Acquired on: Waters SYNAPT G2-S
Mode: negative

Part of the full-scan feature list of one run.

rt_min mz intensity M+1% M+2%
5.68 333.648 4.3e2 - -
5.68 333.620 3.6e2 - -
5.68 719.017 3.6e2 - -
5.68 376.142 2.7e2 - -
5.68 297.172 2.7e2 - -
5.68 352.978 2.6e2 - -
5.68 421.159 2.6e2 - -
5.71 783.127 2.6e3 39 -
5.71 285.135 2.5e3 - -
5.71 273.077 1.2e3 - -
5.71 471.092 1.2e3 - -
5.71 427.162 9.3e2 - -
5.71 395.172 8.0e2 - -
5.71 251.129 5.7e2 - -
5.71 253.143 5.0e2 - -
5.71 328.071 3.6e2 - -
5.71 559.112 3.5e2 - -
5.71 332.985 3.3e2 - -
5.71 185.118 3.0e2 - -
5.72 463.126 2.5e3 38 -
5.72 351.018 2.3e3 - -
5.72 381.102 1.9e3 - -
5.72 371.136 1.8e3 29 -
5.72 691.013 7.8e2 22 -
5.72 554.111 7.1e2 - -
5.72 349.201 6.6e2 - -
5.72 333.158 5.3e2 45 -
5.72 197.061 5.0e2 - -
5.72 455.156 4.7e2 - -
5.72 607.135 2.6e2 - -
5.74 222.077 1.3e3 - -
5.74 385.151 8.6e2 - -
5.74 197.117 6.6e2 - -
5.74 439.164 6.2e2 - -
5.74 215.002 5.5e2 - -
5.74 371.171 4.0e2 - -
5.74 333.609 3.9e2 - -
5.74 315.182 3.9e2 - -
5.74 695.174 3.5e2 - -
5.74 367.014 2.7e2 - -
5.74 325.093 2.5e2 - -
5.74 210.064 2.5e2 - -
5.76 429.214 2.0e3 - -
5.76 443.193 1.8e3 - -
5.76 244.155 1.2e3 - -
5.76 459.226 9.8e2 - -
5.76 473.107 8.3e2 - -
5.76 240.043 4.4e2 - -
5.76 135.045 2.6e2 - -
5.76 253.592 2.4e2 - -
5.78 363.166 2.8e3 - -
5.78 373.151 1.0e3 - -
5.78 301.148 8.8e2 - -
5.78 287.186 7.9e2 - -
5.78 212.047 4.7e2 - -
5.78 243.123 4.7e2 - -
5.78 357.007 4.1e2 - -
5.78 352.023 4.1e2 - -
5.78 266.141 3.8e2 - -
5.78 333.597 3.1e2 - -
5.78 485.077 3.0e2 - -
5.78 218.979 2.6e2 - -
5.79 271.155 2.0e3 - -
5.79 423.168 9.5e2 - -
5.79 345.156 7.7e2 - -
5.79 208.098 5.9e2 - -
5.79 301.130 4.3e2 - -
5.79 285.171 3.6e2 - -
5.79 349.087 3.0e2 - -
5.79 412.208 2.9e2 - -
5.81 432.226 2.9e3 25 -
5.81 288.128 7.9e2 - -
5.81 263.130 4.8e2 - -
5.81 479.117 4.3e2 - -
5.81 497.202 3.4e2 - -
5.83 419.229 4.3e3 - -
5.83 358.134 2.0e3 - -
5.83 179.108 1.9e3 - -
5.83 401.146 1.1e3 - -
5.83 525.157 1.0e3 - -
5.83 359.136 9.3e2 - -
5.83 336.014 8.4e2 - -
5.83 367.176 7.6e2 - -
5.83 253.145 7.0e2 - -
5.83 425.182 6.4e2 - -
5.83 297.171 5.9e2 - -
5.83 557.114 4.5e2 - -
5.83 191.144 4.5e2 - -
5.83 455.193 4.2e2 - -
5.83 367.144 4.2e2 - -
5.83 245.081 4.1e2 - -
5.83 375.162 4.1e2 - -
5.83 337.166 2.9e2 - -
5.83 289.039 2.9e2 - -
5.84 211.043 3.0e3 - -
5.84 491.121 2.6e3 - -
5.84 245.140 2.4e3 - -
5.84 287.151 1.8e3 - -
5.84 441.182 1.1e3 - -
5.84 157.124 8.5e2 - -
